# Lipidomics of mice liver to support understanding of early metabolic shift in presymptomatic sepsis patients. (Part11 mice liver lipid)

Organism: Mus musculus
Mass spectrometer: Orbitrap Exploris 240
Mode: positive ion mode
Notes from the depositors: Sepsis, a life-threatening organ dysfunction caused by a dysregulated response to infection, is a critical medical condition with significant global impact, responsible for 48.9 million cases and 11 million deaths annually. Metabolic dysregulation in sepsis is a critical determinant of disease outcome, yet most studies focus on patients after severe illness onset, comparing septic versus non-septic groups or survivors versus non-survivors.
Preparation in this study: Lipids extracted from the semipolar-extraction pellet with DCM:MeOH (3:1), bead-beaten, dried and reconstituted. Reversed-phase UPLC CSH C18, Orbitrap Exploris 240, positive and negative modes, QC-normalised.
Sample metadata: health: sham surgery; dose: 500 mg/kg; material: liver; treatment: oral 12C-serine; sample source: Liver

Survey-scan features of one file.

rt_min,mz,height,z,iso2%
1.81,382.368,9.6e5,1,-
1.81,358.368,9.2e5,1,-
1.82,300.290,4.6e5,1,-
1.84,232.928,2.0e5,-,-
1.87,523.097,8.2e5,1,35
1.87,540.124,2.6e5,1,33
1.88,568.156,3.3e5,1,35
1.90,546.353,1.6e6,1,5
1.90,662.322,1.0e6,1,-
1.90,634.327,2.8e5,-,-
1.90,562.327,2.5e5,1,-
1.90,369.384,2.4e5,-,-
1.90,350.893,2.2e5,-,-
1.91,427.303,7.1e5,1,-
1.91,608.324,6.7e5,1,-
1.91,387.310,2.7e5,1,-
1.91,506.361,2.3e5,-,-
1.91,450.378,2.3e5,-,-
1.92,454.389,3.8e5,1,-
1.96,269.226,2.0e6,-,-
1.96,286.229,1.9e6,-,-
1.96,255.211,1.3e6,-,-
1.97,550.387,1.9e6,-,-
1.97,298.347,1.7e6,-,-
1.98,227.022,1.1e6,-,-
1.98,580.193,9.6e5,-,-
2.00,224.063,2.2e6,-,-
2.00,503.107,1.3e6,-,-
2.00,227.451,1.1e6,-,-
2.00,429.089,8.9e5,-,-
2.00,626.214,8.2e5,-,-
2.00,268.979,6.7e5,-,-
2.00,627.215,6.0e5,-,-
2.01,203.086,2.6e6,-,-
2.01,281.053,1.9e6,-,-
2.01,581.188,1.6e6,-,-
2.01,504.107,9.3e5,-,-
2.01,285.010,8.7e5,-,-
2.01,248.059,8.5e5,-,-
2.01,267.000,7.6e5,-,-
2.03,238.099,5.9e5,-,-
2.04,518.369,1.0e6,-,-
2.04,574.431,6.6e5,-,-
2.06,300.145,3.7e5,-,-
2.07,285.221,5.3e5,-,-
2.07,508.339,3.7e5,1,-
2.07,480.405,3.3e5,-,-
2.07,214.918,3.1e5,-,-
2.08,523.097,3.8e5,1,43
2.08,540.123,3.5e5,1,-
2.08,282.905,3.3e5,-,-
2.08,597.116,2.4e5,1,-
2.08,568.156,2.3e5,1,-
2.08,350.892,2.2e5,-,-
2.14,728.622,5.4e5,-,-
2.15,483.226,1.1e6,1,-
2.15,499.189,7.0e5,1,-
2.15,401.247,4.1e5,1,-
2.15,815.476,2.4e5,1,-
2.16,685.577,2.7e6,-,-
2.16,707.503,2.4e6,1,15
2.16,713.511,1.1e6,1,-
2.16,685.521,1.0e6,1,-
2.16,313.274,9.9e5,1,-
2.16,735.485,8.6e5,1,30
2.16,797.476,8.6e5,1,12
2.16,683.544,5.1e5,1,-
2.16,706.507,4.6e5,-,-
2.16,515.396,4.6e5,2,-
2.16,371.240,4.2e5,1,-
2.16,399.259,3.8e5,1,-
2.16,769.472,3.7e5,1,-
2.16,875.472,3.5e5,1,-
2.16,819.458,3.5e5,1,-
2.16,567.177,3.5e5,-,-
2.16,729.536,3.4e5,1,31
2.16,762.504,3.3e5,1,-
2.16,369.240,3.2e5,1,-
2.16,669.548,2.8e5,1,-
2.16,496.340,2.8e5,1,-
2.16,473.195,2.6e5,-,-
2.16,236.168,2.6e5,-,-
2.16,712.516,2.4e5,-,-
2.16,813.500,1.9e5,-,-
2.17,690.533,2.0e6,-,-
2.17,447.100,6.1e5,1,23
2.17,331.284,6.1e5,1,-
2.17,538.387,4.7e5,1,-
2.17,712.590,4.4e5,-,-
2.17,690.474,3.9e5,1,-
2.17,791.453,3.7e5,1,31
2.17,545.195,2.6e5,1,-
2.17,437.218,2.5e5,1,-
2.17,429.089,2.2e5,-,-
2.17,651.537,2.1e5,1,-
2.18,714.605,2.6e6,1,12
2.18,713.611,5.1e5,-,-
2.19,742.637,1.6e6,1,13
2.19,741.640,3.9e5,-,-
2.19,729.625,2.4e5,-,-
2.20,614.143,4.7e5,1,-
2.20,597.116,2.9e5,1,-
2.20,467.199,2.0e5,-,-
2.21,431.384,1.2e6,1,-
2.21,228.196,8.0e5,1,-
2.21,408.308,5.7e5,1,-
2.21,411.182,2.0e5,-,-
2.22,355.070,2.1e6,1,20
2.22,459.416,7.7e5,1,-
2.22,476.217,7.7e5,1,23
2.22,448.185,5.7e5,1,17
2.22,445.400,4.6e5,1,-
2.22,424.283,2.3e5,1,-
2.22,250.178,2.2e5,-,-
2.22,375.094,2.0e5,-,-
2.22,505.087,2.0e5,-,-
2.23,617.399,2.1e5,1,-
2.23,484.417,2.0e5,1,-
2.25,690.141,6.2e5,1,37
2.25,718.172,3.2e5,1,49
2.26,568.155,4.6e5,1,27
2.27,540.124,1.0e6,1,32
2.27,523.097,8.0e5,1,31
2.30,538.387,6.9e5,1,6
2.32,725.278,4.3e5,1,33
2.33,463.131,4.9e5,1,22
2.33,480.157,4.5e5,1,28
2.33,623.064,2.0e5,1,34
2.35,519.139,7.3e5,1,32
2.35,424.415,4.3e5,1,-
2.35,547.083,2.9e5,1,30
2.35,704.192,2.7e5,1,54
2.38,597.116,2.4e5,-,-
2.38,371.241,2.3e5,1,-
2.38,517.140,2.0e5,1,-
2.38,614.143,2.0e5,-,-
2.39,690.141,3.4e5,1,46
2.39,643.414,2.8e5,1,-
2.39,718.172,2.4e5,1,51
2.40,582.208,1.6e6,1,32
2.41,429.089,1.9e6,1,23
2.41,447.099,8.2e5,1,26
2.41,431.384,6.3e5,1,5
2.41,596.223,3.3e5,1,35
2.42,459.416,4.9e5,1,-
2.42,559.132,4.6e5,1,32
2.42,228.196,4.3e5,1,-
2.42,297.082,4.1e5,-,-
2.42,575.105,3.2e5,1,39
2.42,299.062,2.7e5,1,11
2.42,445.400,2.2e5,1,-
2.49,282.905,3.3e5,1,-
2.54,597.117,2.4e5,1,35
2.55,614.143,2.9e5,1,38
2.57,547.403,3.3e5,1,-
2.57,474.313,2.4e5,1,-
2.58,469.081,1.3e6,1,28
2.58,447.099,1.1e6,1,25
2.58,429.089,7.1e5,1,24
2.58,464.126,5.7e5,1,26
2.58,485.055,4.1e5,1,31
2.59,350.892,2.0e5,-,-
2.64,627.419,5.4e5,1,12
2.64,410.399,4.9e5,1,-
2.64,519.139,2.2e5,1,29
2.67,328.321,2.3e5,1,-
2.71,456.405,2.6e5,1,-
2.72,530.376,2.0e5,1,-
2.75,482.422,5.1e5,1,-
2.78,552.403,8.3e5,1,5
2.78,582.208,2.5e5,1,33
2.78,519.139,2.3e5,1,-
2.80,455.334,2.0e5,1,-
2.81,343.263,2.0e5,1,-
2.85,389.397,1.9e5,-,-
2.91,299.062,2.5e6,-,-
2.91,655.206,2.1e6,-,-
2.91,207.033,1.5e6,-,-
2.91,285.010,1.4e6,-,-
2.91,388.394,1.2e6,-,-
2.92,227.448,2.1e6,-,-
2.92,429.089,2.0e6,-,-
2.92,297.082,1.8e6,-,-
2.92,227.022,1.0e6,-,-
2.92,672.204,9.1e5,-,-
2.93,268.978,1.3e6,-,-
2.94,248.059,1.2e6,-,-
2.98,312.362,3.8e5,-,-
2.98,764.159,2.9e5,-,-
3.00,443.268,5.4e5,-,-
3.00,747.593,5.0e5,-,-
3.00,310.310,2.6e5,-,-
3.00,642.174,2.4e5,1,-
3.01,588.418,4.1e5,1,-
3.01,515.329,4.0e5,1,-
3.01,300.145,3.7e5,-,-
3.01,579.105,2.1e5,-,-
3.03,614.142,1.1e6,1,39
3.03,371.240,4.7e5,-,-
3.03,282.905,3.3e5,-,-
3.03,236.168,2.4e5,-,-
3.08,688.161,3.3e5,1,42
3.08,671.135,2.5e5,1,41
3.09,319.263,6.9e5,1,-
3.10,274.274,1.9e5,-,-
3.11,429.279,5.3e5,1,-
3.11,527.220,3.7e5,1,-
3.11,764.159,3.5e5,1,51
3.11,401.341,3.2e5,1,-
3.11,848.517,3.0e5,-,-
3.11,579.244,2.8e5,1,-
3.11,595.208,2.4e5,-,-
3.13,359.316,2.0e6,1,-
3.13,427.290,4.3e5,1,-
3.13,465.249,2.4e5,1,-
3.13,338.342,2.2e5,1,-
3.13,654.332,2.0e5,1,-
3.14,739.606,2.2e6,1,-
3.14,769.574,1.8e6,1,12
3.14,341.305,1.4e6,1,-
3.14,741.582,1.2e6,1,15
3.14,791.548,9.2e5,1,29
3.14,397.272,7.9e5,1,-
3.14,853.538,7.3e5,1,19
3.14,557.443,6.7e5,2,-
3.14,818.565,4.5e5,1,-
3.14,785.599,4.4e5,1,40
3.14,825.534,3.6e5,1,-
3.14,875.520,3.3e5,1,-
3.14,770.535,3.1e5,1,-
3.14,331.248,3.1e5,-,-
3.14,768.650,3.0e5,-,-
3.14,931.533,2.3e5,1,-
3.14,869.562,2.1e5,1,-
3.14,838.560,2.1e5,1,-
3.15,741.640,2.4e6,-,-
3.15,763.565,1.8e6,1,14
3.15,746.595,1.3e6,-,-
3.15,371.240,7.6e5,1,-
3.15,768.578,3.7e5,-,-
3.15,785.548,3.0e5,1,-
3.15,780.516,2.9e5,1,-
3.15,236.168,2.8e5,-,-
3.15,847.514,2.7e5,-,-
3.15,376.342,2.3e5,-,-
3.15,690.137,2.3e5,1,-
3.15,718.502,2.2e5,1,-
3.15,1037.827,2.2e5,1,-
3.16,511.256,1.2e6,1,-
3.16,762.569,3.0e5,-,-
3.16,501.227,2.4e5,-,-
3.16,1034.677,2.0e5,1,-
3.17,770.668,2.3e6,1,12
3.17,798.699,1.6e6,1,13
3.17,784.684,6.4e5,1,-
3.17,769.672,4.4e5,-,-
3.17,797.702,4.0e5,-,-
3.18,336.326,3.5e5,1,-
3.18,480.406,1.9e5,-,-
3.19,642.174,5.2e5,1,35
3.19,597.116,2.4e5,-,-
3.19,512.416,1.9e5,-,-
3.20,593.158,8.2e5,-,-
3.20,595.158,3.3e5,-,-
3.21,429.089,1.4e6,1,19
3.21,449.116,7.5e5,1,-
3.21,304.300,2.1e5,-,-
3.22,505.177,8.2e5,1,30
3.22,564.251,3.6e5,1,30
3.22,214.918,3.3e5,-,-
3.22,359.029,2.0e5,-,-
3.22,556.442,1.9e5,-,-
3.23,658.201,6.1e5,1,57
3.23,464.374,3.4e5,-,-
3.23,570.458,2.4e5,-,-
3.23,635.127,2.3e5,-,-
3.25,537.148,4.3e5,1,40
3.25,415.037,3.8e5,-,-
3.25,391.284,3.7e5,1,-
3.25,413.267,3.1e5,1,-
3.25,436.342,2.0e5,-,-
3.26,559.131,2.0e6,1,31
3.26,575.105,1.6e6,1,40
3.26,447.099,1.4e6,1,26
3.26,503.108,1.4e6,1,30
3.26,596.223,8.9e5,1,33
3.27,524.130,1.4e6,1,27
3.27,507.103,9.4e5,1,31
3.27,778.211,6.8e5,1,52
3.27,360.363,4.5e5,-,-
3.27,482.405,2.7e5,-,-
3.27,431.068,2.0e5,-,-
3.27,505.085,2.0e5,1,-
3.28,656.226,1.1e6,1,37
3.28,521.118,9.1e5,1,29
3.28,568.192,8.0e5,1,34
3.28,613.167,4.6e5,1,-
3.28,633.150,4.1e5,1,32
3.28,649.124,3.3e5,1,44
3.28,526.431,2.3e5,-,-
3.31,416.374,1.4e6,1,-
3.31,444.405,1.3e6,1,5
3.31,259.190,1.1e6,1,-
3.31,409.272,6.5e5,1,-
3.31,430.389,5.5e5,1,-
3.31,241.180,2.4e5,-,-
3.33,594.159,3.1e5,-,-
3.33,595.156,2.0e5,-,-
3.34,282.905,3.2e5,-,-
3.39,778.211,3.1e5,1,61
3.39,452.446,3.0e5,1,-
3.42,297.082,1.6e6,-,-
3.42,355.070,7.9e5,1,18
3.42,506.209,6.8e5,1,24
3.42,299.062,6.3e5,-,-
3.42,461.151,4.0e5,1,27
3.42,298.082,3.2e5,-,-
3.42,281.051,2.3e5,-,-
3.42,482.173,2.3e5,-,-
3.42,299.078,2.0e5,-,-
3.42,221.084,1.9e5,-,-
3.43,723.588,2.1e6,1,15
3.43,656.226,2.0e6,1,20
3.43,362.298,1.9e6,2,-
3.43,593.158,1.1e6,1,31
3.43,431.068,9.5e5,1,26
3.43,633.147,6.1e5,1,27
3.43,649.124,5.4e5,1,30
3.43,670.242,5.1e5,1,39
3.43,684.257,4.0e5,1,41
3.43,611.168,3.9e5,1,50
3.43,429.089,3.5e5,1,23
3.43,499.107,2.7e5,1,26
3.43,350.892,2.6e5,-,-
3.43,503.107,1.9e5,1,27
3.45,538.145,2.6e6,1,33
3.45,630.172,1.4e6,1,44
3.45,658.202,1.3e6,1,44
3.45,521.118,1.0e6,1,29
3.45,635.126,4.3e5,1,47
3.45,672.217,3.2e5,-,-
3.45,651.100,2.7e5,1,55
3.45,673.218,2.6e5,1,26
3.45,878.610,2.2e5,1,-
3.46,595.135,2.6e5,1,47
3.47,490.426,3.6e5,1,-
3.50,778.211,2.4e5,-,-
3.53,518.374,2.5e5,-,-
3.55,368.425,1.1e6,1,-
3.55,546.407,7.4e5,1,7
3.55,473.318,5.4e5,1,-
3.56,297.082,4.5e5,1,25
3.56,559.074,3.7e5,-,-
3.56,438.379,2.4e5,-,-
3.56,560.074,2.4e5,-,-
3.57,299.062,1.1e6,1,16
3.57,580.192,6.6e5,1,29
3.57,223.064,5.6e5,-,-
3.57,503.107,4.4e5,1,27
3.57,564.161,2.4e5,1,-
3.57,281.052,2.0e5,-,-
3.58,203.086,2.3e5,-,-
3.59,389.397,3.1e5,-,-
3.60,371.101,1.7e6,1,17
3.60,478.178,9.9e5,1,25
3.60,355.070,8.7e5,1,16
3.60,499.107,2.8e5,-,-
3.60,483.133,2.1e5,1,-
3.62,723.588,1.6e6,1,13
3.62,362.298,8.7e5,2,-
3.62,688.162,2.7e5,1,51
3.65,562.402,3.1e5,1,-
3.65,489.313,2.0e5,1,-
3.66,838.559,3.8e5,-,-
3.67,481.284,3.9e5,-,-
3.68,504.360,1.9e6,1,-
3.68,459.302,1.5e6,1,-
3.68,476.329,1.4e6,1,-
3.68,518.376,6.1e5,1,-
3.68,497.258,2.3e5,-,-
3.69,790.558,7.1e5,-,-
3.73,716.229,2.2e6,-,-
3.73,717.231,2.2e6,-,-
3.73,464.131,2.1e6,-,-
3.73,285.010,1.7e6,-,-
3.73,227.451,1.7e6,-,-
3.73,519.140,1.7e6,-,-
3.73,224.063,1.4e6,-,-
3.73,743.240,1.3e6,-,-
3.73,431.087,1.3e6,-,-
3.74,225.043,2.3e6,-,-
3.75,630.193,2.3e6,-,-
3.78,649.123,1.4e6,-,-
3.78,521.118,1.2e6,-,-
3.79,670.241,6.9e5,-,-
3.80,790.558,7.5e5,1,-
3.81,816.573,2.4e5,-,-
3.81,554.176,2.1e5,-,-
3.82,388.394,1.1e6,-,-
3.82,499.334,4.3e5,1,-
